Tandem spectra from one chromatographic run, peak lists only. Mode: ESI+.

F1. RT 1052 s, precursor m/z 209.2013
#ProductMz	I(rel)
124.085	9
126.958	3
135.031	7
137.163	2
139.139	30
149.088	54
151.178	7
153.152	8
163.039	6
165.171	3
167.063	32
168.074	4
173.140	3
181.137	4
182.210	54
191.083	100
192.203	11

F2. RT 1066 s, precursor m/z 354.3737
#ProductMz	I(rel)
103.080	41
175.227	18
267.106	29
268.987	22
281.157	23
294.153	29
295.227	100
296.125	31
297.208	16
319.187	17
336.343	81
337.307	82

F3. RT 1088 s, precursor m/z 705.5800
#ProductMz	I(rel)
125.000	2
184.073	100
185.077	25
186.078	10

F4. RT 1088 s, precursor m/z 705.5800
#ProductMz	I(rel)
184.022	100
185.040	24
186.078	8
686.624	5
687.592	11

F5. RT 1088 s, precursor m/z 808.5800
#ProductMz	I(rel)
184.015	100
185.012	26
186.036	8
726.579	14
790.696	3
808.579	10

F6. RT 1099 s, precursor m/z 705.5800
#ProductMz	I(rel)
184.074	100
185.077	28
186.078	12

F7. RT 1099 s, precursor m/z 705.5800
#ProductMz	I(rel)
184.040	100
185.045	29
186.037	12
575.444	2
645.330	2
647.466	2
687.437	22
688.409	4
696.917	3

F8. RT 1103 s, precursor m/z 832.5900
#ProductMz	I(rel)
184.059	100
222.032	2
355.075	3
478.364	2
522.463	2
550.327	3
576.315	3
731.540	4
772.601	5
773.624	4
814.628	3
815.615	8

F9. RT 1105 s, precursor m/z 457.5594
#ProductMz	I(rel)
120.989	100
122.056	2
397.127	2
399.248	2
439.337	3

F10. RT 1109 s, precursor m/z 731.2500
#ProductMz	I(rel)
184.089	34
185.075	5
237.074	9
238.073	5
681.442	21
682.248	100
712.639	4

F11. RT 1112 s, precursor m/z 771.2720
#ProductMz	I(rel)
184.034	3
587.592	2
588.416	3
711.480	100
712.474	48
753.718	4
762.377	3

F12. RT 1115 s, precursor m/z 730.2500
#ProductMz	I(rel)
184.033	16
237.069	11
680.485	9
681.196	100

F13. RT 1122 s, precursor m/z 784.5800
#ProductMz	I(rel)
184.019	100
185.034	26
186.036	10

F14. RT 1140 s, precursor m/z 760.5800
#ProductMz	I(rel)
184.042	100
185.058	20
186.035	3
742.701	2
743.763	2

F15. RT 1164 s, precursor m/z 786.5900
#ProductMz	I(rel)
184.073	100
185.053	24
186.069	9
727.603	4

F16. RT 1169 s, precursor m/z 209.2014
#ProductMz	I(rel)
100.130	15
113.152	5
139.155	33
149.042	74
151.193	7
163.177	8
167.062	45
168.078	3
173.201	4
191.134	100
192.225	23

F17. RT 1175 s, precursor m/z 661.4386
#ProductMz	I(rel)
493.251	24
549.314	85
605.377	100
661.439	48

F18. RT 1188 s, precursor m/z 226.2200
#ProductMz	I(rel)
86.100	92
110.145	2
123.104	23
126.136	3
140.095	3
141.093	72
143.153	3
150.159	17
154.158	4
165.075	5
166.129	100
167.148	92
169.149	18
172.005	2
173.110	2
180.199	14
184.194	10
198.191	4
208.137	59

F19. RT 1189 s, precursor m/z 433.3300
#ProductMz	I(rel)
85.106	39
99.130	20
127.118	75
141.113	81
149.094	24
210.939	3
275.151	100
289.127	89
293.174	24
307.205	20
320.990	13
322.999	9
345.210	6
357.292	2
359.094	2
373.152	8
375.266	5
389.188	3
397.269	4
405.481	2
415.339	25
416.286	18

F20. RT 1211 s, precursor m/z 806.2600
#ProductMz	I(rel)
163.061	2
223.065	2
237.080	100
238.080	26
239.076	26
311.099	5
312.099	2
313.095	3

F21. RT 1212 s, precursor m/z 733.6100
#ProductMz	I(rel)
184.075	100
185.048	24
186.097	7
714.687	4
715.680	12

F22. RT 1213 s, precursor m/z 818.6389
#ProductMz	I(rel)
184.157	3
478.363	9
504.389	8
562.461	3
753.854	2
758.638	4
759.627	9
760.691	100
782.708	6
783.803	3
799.822	5
800.780	6
801.793	11
810.026	5

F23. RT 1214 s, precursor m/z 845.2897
#ProductMz	I(rel)
283.265	13
307.310	6
478.452	44
479.415	13
504.427	91
505.345	35
506.364	17
562.380	5
575.688	9
577.495	6
588.424	20
589.566	7
661.849	5
752.739	6
760.696	38
774.737	46
782.550	11
783.713	7
784.665	100
785.588	53
786.680	11
789.567	12
798.500	13
799.718	8
815.258	18
826.929	21
829.647	6
835.655	10

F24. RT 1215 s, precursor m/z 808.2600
#ProductMz	I(rel)
146.982	7
155.190	2
163.060	3
184.074	7
215.070	2
237.080	100
238.080	51
239.076	66
240.077	13
241.073	5
264.269	11
265.272	7
311.098	5
312.098	2
313.095	3
314.094	2
331.165	2
478.325	3
603.542	3
625.514	4

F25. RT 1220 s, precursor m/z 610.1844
#ProductMz	I(rel)
147.066	6
149.045	18
167.056	2
221.085	37
225.043	2
239.096	10
267.000	16
281.052	25
285.010	28
299.062	15
326.967	4
344.977	4
355.071	100
400.986	19
415.038	10
418.997	5

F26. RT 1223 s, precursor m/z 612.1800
#ProductMz	I(rel)
221.128	4
223.055	2
281.003	4
282.038	2
283.023	4
355.065	60
356.084	39
357.056	100
371.024	3
373.135	6
579.059	10
595.210	9

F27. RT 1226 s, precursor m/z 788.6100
#ProductMz	I(rel)
184.039	100
185.038	24
186.020	10
771.626	2

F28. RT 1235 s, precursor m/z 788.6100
#ProductMz	I(rel)
184.008	100
185.054	26
186.062	10
770.696	2
771.619	4

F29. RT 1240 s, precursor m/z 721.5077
#ProductMz	I(rel)
198.165	10
269.289	13
283.245	14
297.312	10
397.477	7
469.366	6
477.216	7
489.123	6
521.481	12
574.689	6
578.639	6
579.558	6
580.628	41
589.427	7
592.506	9
596.581	69
597.619	100
607.461	6
621.173	5
636.439	7
661.611	24
663.443	14
675.578	10
679.421	8
685.654	7
703.714	39
704.595	11
710.634	6

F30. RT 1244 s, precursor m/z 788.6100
#ProductMz	I(rel)
183.970	100
184.998	26
186.045	9
729.542	4

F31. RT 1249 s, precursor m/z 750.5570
#ProductMz	I(rel)
364.225	25
387.263	6
392.295	3
496.333	50
604.589	4
625.515	78
626.531	100
663.504	5
718.574	19
732.660	10

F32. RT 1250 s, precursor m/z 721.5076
#ProductMz	I(rel)
169.070	17
271.340	28
280.123	18
311.389	12
343.107	39
414.942	12
419.335	27
461.225	14
469.326	16
483.947	13
518.488	27
521.533	42
529.851	25
536.188	12
577.403	25
580.661	20
589.398	17
597.731	11
605.612	14
619.816	21
637.026	23
647.605	25
659.451	26
661.206	28
663.412	100
678.694	17
703.769	73
704.632	21

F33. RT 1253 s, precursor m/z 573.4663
#ProductMz	I(rel)
267.202	12
299.242	17
327.312	15
329.264	12
337.375	13
355.368	19
356.422	25
383.363	18
385.267	12
387.080	13
411.364	15
443.237	21
467.675	18
468.542	23
489.269	18
491.498	14
499.262	22
513.038	25
514.214	12
515.336	19
517.502	20
527.575	14
529.321	14
537.832	15
555.351	100
556.476	85
564.706	65
565.460	11

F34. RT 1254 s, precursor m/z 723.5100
#ProductMz	I(rel)
321.345	3
335.273	3
353.275	4
430.276	3
533.399	3
535.396	3
577.613	3
591.191	3
598.656	5
599.621	38
607.624	3
608.469	6
625.731	6
637.760	2
638.477	3
642.239	2
662.756	13
663.555	56
664.545	100
665.580	11
670.502	4
679.486	5
680.820	4
704.677	8
705.549	75
706.563	50
711.689	3
714.505	5

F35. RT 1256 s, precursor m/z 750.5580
#ProductMz	I(rel)
146.982	10
166.961	3
173.939	3
184.074	100
185.077	19
186.078	5
186.954	3
190.820	2
218.767	2
325.828	3
495.262	5
551.329	5
580.531	3
645.206	3
662.165	4
724.747	3

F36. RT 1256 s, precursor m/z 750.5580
#ProductMz	I(rel)
184.133	89
185.085	19
283.308	10
364.348	23
387.329	14
482.350	6
496.396	16
625.530	85
626.661	100
662.574	7
663.584	47
664.506	10
665.338	14
690.651	9
692.614	14
715.729	7
718.653	15
721.825	7
732.708	31
733.584	21
741.515	7

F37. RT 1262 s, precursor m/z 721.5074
#ProductMz	I(rel)
184.197	38
256.148	17
269.242	21
284.226	34
308.705	9
368.760	15
381.329	15
417.155	12
483.672	50
495.164	9
549.495	36
597.575	19
619.519	18
621.476	9
633.385	20
635.922	23
638.560	55
662.611	12
663.542	38
677.426	45
685.442	27
703.907	100
708.245	11

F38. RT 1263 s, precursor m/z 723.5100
#ProductMz	I(rel)
599.737	4
608.583	3
662.917	5
663.557	52
664.512	100
665.381	4
705.405	22
706.623	18

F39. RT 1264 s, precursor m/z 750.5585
#ProductMz	I(rel)
184.165	100
185.142	13
348.103	3
364.415	3
453.268	4
475.550	3
606.680	3
607.483	3
613.545	4
625.678	13
626.681	7
663.142	13
663.764	19
664.572	6
665.293	3
689.620	12
690.385	5
691.602	6
703.438	3
709.367	6
713.670	4
715.686	7
721.761	3
730.677	3
732.148	3
732.751	14
733.696	15
742.760	5

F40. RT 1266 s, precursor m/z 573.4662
#ProductMz	I(rel)
136.894	52
153.993	47
159.009	49
179.077	41
209.156	47
230.984	49
315.278	50
320.922	45
444.890	45
495.241	80
503.704	47
551.295	71
554.354	100
557.365	45
562.591	44
573.473	60

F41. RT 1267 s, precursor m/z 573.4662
#ProductMz	I(rel)
253.263	15
270.292	11
271.234	14
293.108	13
296.949	17
299.222	16
309.172	12
327.246	13
337.323	24
355.326	12
356.362	13
385.173	13
427.271	15
441.420	12
443.259	14
447.313	12
457.310	15
467.499	13
468.466	28
485.326	16
499.379	35
513.274	51
515.237	42
517.359	14
554.866	36
555.626	100
556.542	78
564.699	41

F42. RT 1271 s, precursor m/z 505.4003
#ProductMz	I(rel)
184.185	7
235.248	5
253.221	9
375.314	5
387.126	5
392.870	6
407.339	24
417.370	6
419.930	5
421.047	8
425.919	5
429.413	5
431.243	5
432.387	5
439.308	5
445.210	15
446.500	9
447.239	21
448.283	5
449.420	9
461.511	9
464.165	5
469.448	7
470.154	8
475.266	8
487.359	76
488.334	22
496.961	100

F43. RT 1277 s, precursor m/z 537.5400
#ProductMz	I(rel)
254.248	3
271.275	2
281.296	40
282.280	100
299.306	78
310.311	3
327.338	2
537.538	9

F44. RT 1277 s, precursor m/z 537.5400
#ProductMz	I(rel)
282.258	52
299.353	100
309.386	10
519.598	38

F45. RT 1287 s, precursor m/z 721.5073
#ProductMz	I(rel)
184.025	100
185.123	10
327.944	2
379.100	4
391.208	3
450.408	2
482.386	3
526.775	3
561.495	3
575.875	3
591.397	6
593.307	3
603.642	4
623.596	3
633.222	5
635.505	3
636.506	3
639.251	3
647.332	3
661.574	18
663.594	7
677.309	4
685.544	7
689.613	4
694.777	3
702.779	6
703.560	18
704.581	7

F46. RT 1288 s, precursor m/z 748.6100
#ProductMz	I(rel)
184.001	100
185.004	20
186.022	3

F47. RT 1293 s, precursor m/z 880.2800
#ProductMz	I(rel)
163.061	5
207.069	2
223.064	4
237.080	100
238.080	25
239.076	21
311.098	5
312.099	2

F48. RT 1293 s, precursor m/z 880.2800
#ProductMz	I(rel)
237.072	11
238.065	3
239.082	3
609.179	2
830.559	17
831.264	100

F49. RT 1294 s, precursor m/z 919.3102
#ProductMz	I(rel)
309.298	41
310.355	51
311.349	16
492.443	37
493.425	13
651.560	9
731.486	10
733.470	21
747.259	11
768.812	59
769.686	54
770.595	18
775.755	10
798.640	10
818.662	57
823.253	10
833.840	28
834.612	100
856.623	17
858.628	37
859.692	81
860.757	47
861.671	45
883.396	19
884.971	14
887.708	11
900.617	40
901.619	40

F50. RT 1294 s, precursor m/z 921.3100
#ProductMz	I(rel)
221.118	19
492.359	25
573.478	28
621.507	79
719.418	23
731.381	23
771.402	21
800.959	18
808.730	19
818.727	46
819.647	51
820.428	30
823.688	18
835.722	83
836.674	56
838.537	37
858.002	20
858.757	23
860.590	63
861.630	70
862.491	48
863.676	42
865.750	41
884.216	23
885.679	18
902.696	18
903.659	100
904.808	27

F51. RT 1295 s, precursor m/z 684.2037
#ProductMz	I(rel)
147.066	8
149.045	26
167.056	3
207.033	9
209.012	2
221.085	43
223.064	6
225.044	24
239.096	12
267.000	9
281.052	19
285.010	16
295.104	3
299.063	11
324.988	3
341.019	100
355.071	63
359.030	66
400.985	16
415.038	3
418.996	4
429.090	37
475.005	7
489.057	2

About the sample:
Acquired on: LTQ Velos ETD
Preparation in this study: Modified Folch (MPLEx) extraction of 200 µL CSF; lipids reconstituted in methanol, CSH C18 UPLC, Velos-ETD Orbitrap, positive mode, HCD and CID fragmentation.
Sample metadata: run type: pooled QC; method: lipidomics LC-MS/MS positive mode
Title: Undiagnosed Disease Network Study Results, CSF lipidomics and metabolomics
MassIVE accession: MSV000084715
